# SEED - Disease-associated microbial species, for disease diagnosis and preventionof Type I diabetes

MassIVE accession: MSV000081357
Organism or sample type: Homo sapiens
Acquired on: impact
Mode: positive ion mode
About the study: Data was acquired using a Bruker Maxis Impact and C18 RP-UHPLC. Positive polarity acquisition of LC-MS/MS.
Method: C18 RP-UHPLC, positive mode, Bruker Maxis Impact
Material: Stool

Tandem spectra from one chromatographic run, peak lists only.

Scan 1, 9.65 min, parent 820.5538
[786.558,1.00]|[787.060,0.85]|[787.561,0.48]|[788.064,0.18]|[788.566,0.05]|[785.548,0.03]

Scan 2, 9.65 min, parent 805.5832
[389.262,1.00]|[447.303,0.99]|[563.391,0.78]|[117.094,0.75]|[186.128,0.73]|[505.347,0.71]|[175.137,0.66]|[621.437,0.61]|[233.182,0.60]|[157.108,0.58]|[803.582,0.51]|[679.477,0.51]|[803.242,0.50]|[802.908,0.48]|[737.522,0.45]|[313.208,0.40]|[795.557,0.36]|[622.436,0.34]

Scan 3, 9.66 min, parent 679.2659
[365.145,1.00]|[337.114,0.48]|[366.148,0.24]|[338.116,0.11]|[677.476,0.05]|[158.968,0.03]|[226.956,0.03]|[676.474,0.03]

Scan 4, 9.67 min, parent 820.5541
[786.560,1.00]|[787.062,0.87]|[787.564,0.48]|[788.065,0.18]|[785.553,0.04]|[788.566,0.04]|[816.583,0.04]|[817.081,0.03]

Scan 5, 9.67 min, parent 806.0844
[447.303,1.00]|[505.347,0.92]|[389.259,0.82]|[117.094,0.72]|[563.389,0.69]|[621.435,0.63]|[803.576,0.60]|[803.241,0.55]|[157.108,0.55]|[679.473,0.54]|[802.906,0.51]|[175.138,0.49]|[771.538,0.46]|[737.518,0.45]|[186.130,0.40]|[115.079,0.38]|[331.219,0.34]|[157.126,0.34]

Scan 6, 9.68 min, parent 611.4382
[611.440,1.00]|[423.376,0.07]|[337.111,0.07]|[424.381,0.05]|[158.965,0.04]|[609.102,0.03]|[609.418,0.03]|[135.008,0.03]|[609.916,0.03]|[608.431,0.02]|[267.169,0.02]|[226.957,0.02]|[609.668,0.02]|[586.070,0.02]

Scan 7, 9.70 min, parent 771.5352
[771.536,1.00]|[725.852,0.09]|[226.958,0.08]|[726.189,0.08]|[725.516,0.07]|[769.542,0.05]|[769.205,0.04]|[768.876,0.03]|[769.953,0.03]|[726.521,0.03]|[749.038,0.03]|[505.347,0.03]|[769.453,0.03]|[745.528,0.02]|[117.093,0.02]|[414.307,0.02]|[563.393,0.02]|[447.307,0.02]

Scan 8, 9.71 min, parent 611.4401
[611.440,1.00]|[609.434,0.03]|[609.903,0.03]|[337.116,0.02]|[226.960,0.02]|[267.162,0.02]|[423.370,0.01]|[607.919,0.01]|[609.082,0.01]|[158.969,0.01]|[591.104,0.01]

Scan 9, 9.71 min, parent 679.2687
[365.146,1.00]|[337.113,0.42]|[366.150,0.25]|[338.118,0.09]|[677.486,0.04]|[226.957,0.03]

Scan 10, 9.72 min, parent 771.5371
[771.536,1.00]|[725.850,0.06]|[226.958,0.05]|[725.519,0.05]|[769.544,0.05]|[769.452,0.04]|[726.186,0.04]|[769.949,0.03]|[768.873,0.03]|[769.202,0.03]|[726.519,0.02]|[414.313,0.01]|[769.874,0.01]|[748.524,0.01]|[745.203,0.01]|[749.532,0.01]|[745.540,0.01]|[679.487,0.01]

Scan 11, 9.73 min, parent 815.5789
[815.582,1.00]|[786.558,0.07]|[787.064,0.04]|[813.474,0.02]|[787.567,0.01]|[813.971,0.01]|[117.094,0.01]|[679.475,0.01]|[621.433,0.01]|[447.307,0.01]|[233.181,0.01]|[779.540,0.01]|[813.069,0.01]|[505.348,0.01]|[175.139,0.01]|[785.554,0.01]|[389.266,0.01]

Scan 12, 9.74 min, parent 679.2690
[365.145,1.00]|[337.113,0.53]|[366.150,0.20]|[338.119,0.09]|[677.468,0.04]

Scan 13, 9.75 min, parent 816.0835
[816.084,1.00]|[786.563,0.03]|[787.062,0.02]|[814.573,0.01]|[563.390,0.01]|[117.094,0.01]|[505.346,0.01]|[447.305,0.01]

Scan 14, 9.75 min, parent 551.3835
[551.385,1.00]|[338.113,0.06]|[548.389,0.03]|[240.927,0.03]|[337.113,0.03]|[158.970,0.03]|[532.013,0.02]

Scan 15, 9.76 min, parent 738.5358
[735.523,1.00]|[736.023,0.51]|[735.187,0.29]|[736.523,0.29]|[734.850,0.24]|[679.480,0.22]|[409.278,0.21]|[467.322,0.21]|[438.303,0.19]|[447.304,0.18]|[226.958,0.17]|[467.819,0.16]|[621.431,0.16]|[117.093,0.15]|[496.345,0.15]|[505.345,0.15]|[735.853,0.14]|[737.024,0.13]

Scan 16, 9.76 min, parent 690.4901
[690.490,1.00]|[226.957,0.10]|[216.929,0.06]|[668.789,0.05]|[688.499,0.04]|[352.909,0.03]|[669.126,0.03]|[669.461,0.03]|[687.507,0.02]|[686.960,0.02]|[218.927,0.02]|[687.473,0.02]|[337.114,0.02]|[688.792,0.02]|[686.506,0.02]|[687.567,0.02]|[80.951,0.02]

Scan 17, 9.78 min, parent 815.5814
[815.581,1.00]|[447.305,0.01]|[563.390,0.01]|[505.347,0.01]|[621.434,0.01]|[389.262,0.01]|[679.476,0.01]|[737.520,0.01]

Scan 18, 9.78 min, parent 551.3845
[551.386,1.00]|[337.109,0.02]|[338.120,0.02]|[505.345,0.01]|[389.266,0.01]|[158.968,0.01]|[170.159,0.01]|[90.977,0.01]|[366.378,0.01]

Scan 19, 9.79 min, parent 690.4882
[690.489,1.00]|[226.960,0.11]|[216.928,0.09]|[687.556,0.05]|[687.468,0.05]|[688.556,0.04]|[668.789,0.03]|[669.124,0.03]|[90.979,0.03]|[669.456,0.03]|[687.988,0.02]|[688.465,0.02]

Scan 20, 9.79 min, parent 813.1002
[447.304,1.00]|[505.347,0.86]|[621.432,0.74]|[563.390,0.71]|[679.475,0.62]|[389.260,0.62]|[737.521,0.61]|[186.129,0.59]|[117.095,0.53]|[337.114,0.52]|[175.136,0.52]|[157.108,0.38]|[233.182,0.36]|[795.564,0.31]|[810.559,0.30]|[215.150,0.30]|[622.436,0.29]|[506.352,0.26]

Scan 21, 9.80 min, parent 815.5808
[815.581,1.00]|[447.305,0.01]|[563.391,0.01]|[505.346,0.01]|[389.259,0.01]|[621.433,0.01]|[679.474,0.01]

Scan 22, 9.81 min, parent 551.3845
[551.384,1.00]|[338.120,0.01]|[447.305,0.01]|[337.112,0.01]|[170.157,0.01]|[549.392,0.01]|[549.880,0.01]|[117.090,0.01]|[240.923,0.01]|[548.363,0.01]|[438.301,0.01]|[505.343,0.01]|[549.728,0.01]

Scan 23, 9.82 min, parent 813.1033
[447.306,1.00]|[505.347,0.98]|[621.434,0.96]|[389.261,0.86]|[679.480,0.84]|[563.391,0.83]|[117.094,0.80]|[737.519,0.70]|[175.138,0.63]|[186.129,0.55]|[337.112,0.48]|[795.559,0.43]|[157.127,0.42]|[233.180,0.37]|[622.437,0.36]|[215.151,0.34]|[506.349,0.32]|[738.518,0.31]

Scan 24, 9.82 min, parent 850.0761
[815.581,1.00]|[816.082,0.85]|[816.585,0.44]|[817.086,0.18]|[817.587,0.06]

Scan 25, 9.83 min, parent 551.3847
[551.385,1.00]|[338.114,0.01]|[337.116,0.01]|[447.301,0.01]|[331.216,0.01]|[389.260,0.01]|[170.160,0.01]|[448.307,0.01]

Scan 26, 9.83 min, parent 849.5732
[815.581,1.00]|[816.082,0.96]|[816.584,0.52]|[817.085,0.19]|[817.583,0.05]

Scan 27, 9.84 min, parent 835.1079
[117.094,1.00]|[447.302,0.88]|[621.434,0.83]|[505.344,0.81]|[389.260,0.81]|[175.137,0.76]|[563.391,0.70]|[679.476,0.65]|[186.129,0.58]|[233.181,0.47]|[737.517,0.45]|[157.107,0.43]|[157.128,0.37]|[795.561,0.34]|[448.307,0.31]|[564.391,0.31]|[313.206,0.28]|[622.437,0.28]

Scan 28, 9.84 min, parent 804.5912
[801.058,1.00]|[801.559,0.73]|[802.908,0.35]|[802.066,0.32]|[505.347,0.28]|[447.303,0.26]|[800.559,0.26]|[563.383,0.23]|[175.138,0.22]|[117.094,0.21]|[389.260,0.18]|[737.520,0.18]|[621.427,0.18]|[679.482,0.17]|[802.561,0.15]|[157.108,0.14]|[680.483,0.10]|[795.568,0.10]

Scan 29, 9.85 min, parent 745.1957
[745.199,1.00]|[725.849,0.72]|[725.518,0.60]|[726.183,0.39]|[726.521,0.15]|[741.601,0.09]|[742.607,0.07]|[726.849,0.06]|[743.019,0.06]|[742.510,0.05]|[743.526,0.05]|[743.611,0.04]|[727.191,0.03]|[226.957,0.03]

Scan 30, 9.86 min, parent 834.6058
[389.259,1.00]|[447.302,0.96]|[505.345,0.86]|[563.388,0.85]|[621.433,0.84]|[117.094,0.76]|[175.138,0.74]|[679.478,0.71]|[737.521,0.65]|[157.108,0.64]|[186.130,0.61]|[233.181,0.54]|[313.206,0.38]|[795.561,0.38]|[157.126,0.37]|[448.307,0.34]|[831.092,0.33]|[215.151,0.33]

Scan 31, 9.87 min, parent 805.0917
[801.560,1.00]|[802.059,0.48]|[803.241,0.45]|[801.060,0.44]|[803.573,0.42]|[802.910,0.41]|[117.094,0.28]|[563.391,0.26]|[505.344,0.23]|[447.303,0.23]|[389.260,0.22]|[621.435,0.20]|[679.480,0.19]|[802.563,0.18]|[186.130,0.14]|[737.521,0.12]|[175.139,0.11]|[795.557,0.10]

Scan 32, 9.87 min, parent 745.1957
[745.197,1.00]|[725.848,0.51]|[725.513,0.48]|[726.185,0.26]|[726.522,0.12]|[742.606,0.07]|[741.597,0.06]|[726.854,0.05]|[226.959,0.05]|[742.519,0.05]|[725.783,0.04]|[741.523,0.03]|[743.516,0.02]|[743.614,0.02]|[743.440,0.02]|[727.190,0.02]|[438.303,0.02]|[380.749,0.02]

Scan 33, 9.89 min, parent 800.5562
[800.557,1.00]|[505.349,0.05]|[621.430,0.04]|[447.305,0.04]|[737.521,0.03]|[389.261,0.03]|[797.565,0.03]|[117.094,0.03]|[563.389,0.02]|[796.562,0.02]|[777.563,0.02]|[679.473,0.02]|[226.958,0.02]|[798.564,0.02]|[175.138,0.02]|[797.631,0.02]|[331.216,0.02]|[795.559,0.02]

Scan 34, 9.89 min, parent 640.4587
[640.461,1.00]|[637.453,0.13]|[637.196,0.08]|[636.948,0.06]|[226.959,0.04]|[637.367,0.04]|[337.115,0.04]|[637.957,0.03]|[637.707,0.03]|[638.468,0.03]|[637.522,0.02]|[158.969,0.02]|[638.210,0.02]|[638.551,0.02]|[325.207,0.02]|[390.870,0.02]|[161.023,0.01]|[638.420,0.01]

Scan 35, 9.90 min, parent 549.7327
[337.113,1.00]|[338.116,0.20]|[233.082,0.17]|[547.367,0.10]|[262.156,0.09]|[389.271,0.09]|[409.278,0.08]|[226.955,0.08]|[447.296,0.08]|[546.422,0.07]|[157.109,0.07]|[517.469,0.07]|[547.404,0.07]

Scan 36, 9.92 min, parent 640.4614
[640.460,1.00]|[637.455,0.09]|[637.207,0.07]|[638.453,0.03]|[636.945,0.02]|[637.960,0.02]|[325.211,0.02]|[226.960,0.02]|[637.690,0.02]|[337.117,0.02]|[390.862,0.02]|[638.761,0.02]|[158.972,0.01]|[638.928,0.01]|[322.874,0.01]|[298.885,0.01]|[525.859,0.01]|[637.141,0.01]

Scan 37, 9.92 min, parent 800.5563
[800.556,1.00]|[226.957,0.02]|[621.432,0.02]|[563.386,0.02]|[447.306,0.02]|[389.263,0.02]|[797.568,0.02]|[778.057,0.01]|[505.349,0.01]|[87.046,0.01]|[737.524,0.01]|[796.573,0.01]|[679.474,0.01]|[777.556,0.01]|[745.207,0.01]|[797.648,0.01]|[798.542,0.01]|[795.568,0.01]

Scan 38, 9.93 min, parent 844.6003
[844.604,1.00]|[815.581,0.20]|[841.937,0.15]|[816.082,0.14]|[842.271,0.11]|[841.602,0.10]|[842.604,0.06]|[816.581,0.04]|[842.937,0.03]|[117.093,0.01]|[226.958,0.01]|[505.347,0.01]|[447.301,0.01]|[842.111,0.01]|[809.071,0.01]|[563.389,0.01]|[621.431,0.01]|[842.489,0.01]

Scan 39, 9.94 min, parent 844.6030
[844.603,1.00]|[842.272,0.09]|[841.939,0.08]|[841.601,0.07]|[815.580,0.06]|[816.081,0.04]|[842.605,0.03]|[842.939,0.01]|[816.584,0.01]|[447.304,0.01]|[563.387,0.01]|[186.129,0.01]|[679.475,0.01]|[505.343,0.01]|[117.093,0.01]|[737.518,0.01]|[175.136,0.01]|[389.256,0.01]

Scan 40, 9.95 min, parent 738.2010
[735.519,1.00]|[735.177,0.71]|[734.848,0.44]|[735.848,0.35]|[736.028,0.32]|[736.524,0.30]|[438.300,0.23]|[621.431,0.18]|[467.323,0.18]|[389.259,0.17]|[717.829,0.15]|[496.347,0.14]|[438.802,0.14]|[409.276,0.13]|[679.476,0.13]|[351.231,0.13]|[496.848,0.13]|[554.385,0.12]

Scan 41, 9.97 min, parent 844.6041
[844.603,1.00]|[841.939,0.03]|[842.271,0.03]|[841.602,0.03]|[842.607,0.01]|[815.583,0.01]|[505.346,0.01]|[447.301,0.01]|[816.083,0.01]|[621.433,0.01]|[842.934,0.01]|[679.469,0.01]|[563.391,0.01]|[175.138,0.01]|[389.263,0.01]

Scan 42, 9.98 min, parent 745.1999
[745.198,1.00]|[725.850,0.13]|[725.516,0.11]|[726.187,0.07]|[726.514,0.05]|[741.597,0.02]|[496.344,0.02]|[525.364,0.02]|[742.602,0.02]|[743.536,0.01]|[741.519,0.01]|[438.300,0.01]|[496.846,0.01]|[467.326,0.01]|[742.507,0.01]|[726.847,0.01]|[621.432,0.01]|[737.525,0.01]

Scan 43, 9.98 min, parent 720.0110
[720.012,1.00]|[717.825,0.38]|[718.160,0.35]|[717.493,0.33]|[718.501,0.21]|[380.256,0.09]|[438.299,0.09]|[467.325,0.08]|[226.956,0.07]|[389.257,0.07]|[525.361,0.07]|[538.528,0.07]|[496.347,0.06]|[409.280,0.06]|[554.885,0.06]|[505.344,0.06]|[447.308,0.06]|[409.781,0.06]

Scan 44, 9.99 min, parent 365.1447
[365.145,1.00]|[90.978,0.52]|[158.969,0.37]|[226.957,0.16]|[243.107,0.07]|[105.037,0.05]|[184.894,0.05]

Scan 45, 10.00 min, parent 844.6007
[844.601,1.00]|[841.935,0.01]|[841.600,0.01]|[842.271,0.01]|[842.607,0.01]|[505.347,0.01]|[563.386,0.01]|[447.303,0.01]|[679.473,0.01]

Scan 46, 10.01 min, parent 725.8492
[725.849,1.00]|[722.484,0.02]|[723.999,0.01]|[438.294,0.01]|[723.490,0.01]|[724.263,0.01]|[702.812,0.01]|[722.990,0.01]|[226.960,0.01]|[679.483,0.01]|[380.254,0.01]|[216.927,0.01]|[467.824,0.01]|[563.379,0.01]|[706.509,0.01]|[233.182,0.01]|[438.808,0.01]|[389.264,0.01]

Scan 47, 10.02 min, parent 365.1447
[365.145,1.00]|[90.979,0.63]|[158.969,0.34]|[226.957,0.10]|[243.105,0.09]|[184.895,0.07]|[161.024,0.04]|[363.219,0.04]|[91.983,0.03]|[105.034,0.03]|[300.896,0.03]

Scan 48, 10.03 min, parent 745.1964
[745.197,1.00]|[725.845,0.06]|[725.516,0.05]|[743.032,0.02]|[726.184,0.02]|[742.537,0.02]|[409.276,0.02]|[438.297,0.02]|[467.320,0.01]|[496.339,0.01]|[726.513,0.01]|[743.516,0.01]|[380.255,0.01]|[389.267,0.01]|[741.595,0.01]|[621.428,0.01]|[563.385,0.01]|[741.841,0.01]

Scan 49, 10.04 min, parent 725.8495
[725.850,1.00]|[724.008,0.02]|[724.271,0.02]|[496.341,0.02]|[438.301,0.02]|[722.820,0.01]|[467.324,0.01]|[723.520,0.01]|[702.814,0.01]|[703.488,0.01]|[389.260,0.01]|[226.959,0.01]|[409.276,0.01]|[351.231,0.01]|[505.348,0.01]|[722.491,0.01]|[703.145,0.01]|[447.304,0.01]

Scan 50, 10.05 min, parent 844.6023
[844.602,1.00]|[841.936,0.01]|[505.345,0.01]|[842.270,0.01]|[563.388,0.01]|[621.432,0.01]|[841.603,0.01]

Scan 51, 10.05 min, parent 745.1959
[745.197,1.00]|[725.517,0.04]|[725.848,0.04]|[726.185,0.02]|[742.526,0.02]|[262.259,0.01]|[743.036,0.01]|[679.475,0.01]|[737.520,0.01]|[467.323,0.01]|[726.521,0.01]|[496.346,0.01]|[438.300,0.01]|[621.433,0.01]|[743.515,0.01]|[409.278,0.01]|[525.359,0.01]|[467.825,0.01]

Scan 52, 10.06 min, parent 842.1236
[679.475,1.00]|[621.432,0.99]|[505.348,0.95]|[447.305,0.90]|[563.389,0.86]|[117.094,0.76]|[737.518,0.76]|[389.260,0.66]|[795.561,0.56]|[175.137,0.52]|[157.107,0.43]|[680.481,0.43]|[186.129,0.42]|[738.522,0.42]|[226.958,0.40]|[233.180,0.36]|[622.436,0.34]|[564.389,0.33]

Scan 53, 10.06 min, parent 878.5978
[844.601,1.00]|[845.104,0.93]|[845.605,0.58]|[846.109,0.21]|[846.608,0.06]

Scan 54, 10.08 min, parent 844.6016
[844.602,1.00]|[841.935,0.01]|[841.601,0.01]|[679.474,0.01]|[505.345,0.01]|[621.431,0.01]|[842.270,0.01]|[563.390,0.01]|[842.604,0.01]

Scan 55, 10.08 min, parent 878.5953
[844.602,1.00]|[845.104,0.93]|[845.606,0.53]|[846.109,0.23]|[846.608,0.05]

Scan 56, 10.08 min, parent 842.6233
[563.390,1.00]|[621.431,0.86]|[505.346,0.83]|[679.476,0.75]|[737.518,0.74]|[447.303,0.70]|[389.260,0.65]|[175.137,0.50]|[795.562,0.48]|[117.094,0.48]|[186.129,0.44]|[738.522,0.41]|[157.110,0.34]|[680.476,0.32]|[215.151,0.32]|[99.082,0.30]|[226.957,0.29]|[622.439,0.29]

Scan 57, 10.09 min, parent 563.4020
[226.958,1.00]|[158.969,0.52]|[447.303,0.21]|[389.259,0.20]|[561.405,0.20]|[438.298,0.15]|[505.348,0.14]|[90.979,0.14]|[351.237,0.13]|[117.095,0.13]|[409.275,0.11]|[380.257,0.11]|[175.138,0.11]|[331.218,0.11]|[496.341,0.11]|[561.048,0.10]|[560.716,0.09]|[409.781,0.09]

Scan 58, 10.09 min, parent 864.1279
[447.303,1.00]|[563.392,0.96]|[389.261,0.79]|[186.130,0.73]|[679.480,0.73]|[621.433,0.71]|[117.094,0.68]|[175.137,0.60]|[830.081,0.60]|[829.581,0.59]|[505.347,0.56]|[795.564,0.55]|[737.520,0.55]|[233.180,0.52]|[157.109,0.42]|[157.125,0.37]|[331.216,0.37]|[861.282,0.37]

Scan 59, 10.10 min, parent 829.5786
[829.576,1.00]|[226.957,0.05]|[447.307,0.04]|[389.259,0.03]|[505.348,0.03]|[621.431,0.03]|[679.476,0.03]|[795.560,0.02]|[563.390,0.02]|[175.138,0.02]|[803.572,0.02]|[737.515,0.02]|[117.093,0.02]|[806.579,0.02]|[99.082,0.01]|[233.181,0.01]|[506.348,0.01]|[827.581,0.01]

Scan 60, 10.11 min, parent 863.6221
[117.094,1.00]|[447.304,0.99]|[389.259,0.99]|[621.431,0.96]|[186.129,0.87]|[505.345,0.82]|[175.138,0.78]|[563.388,0.73]|[861.282,0.72]|[861.615,0.71]|[829.573,0.66]|[157.106,0.63]|[679.473,0.63]|[860.951,0.62]|[737.520,0.53]|[830.072,0.53]|[157.125,0.51]|[795.562,0.46]
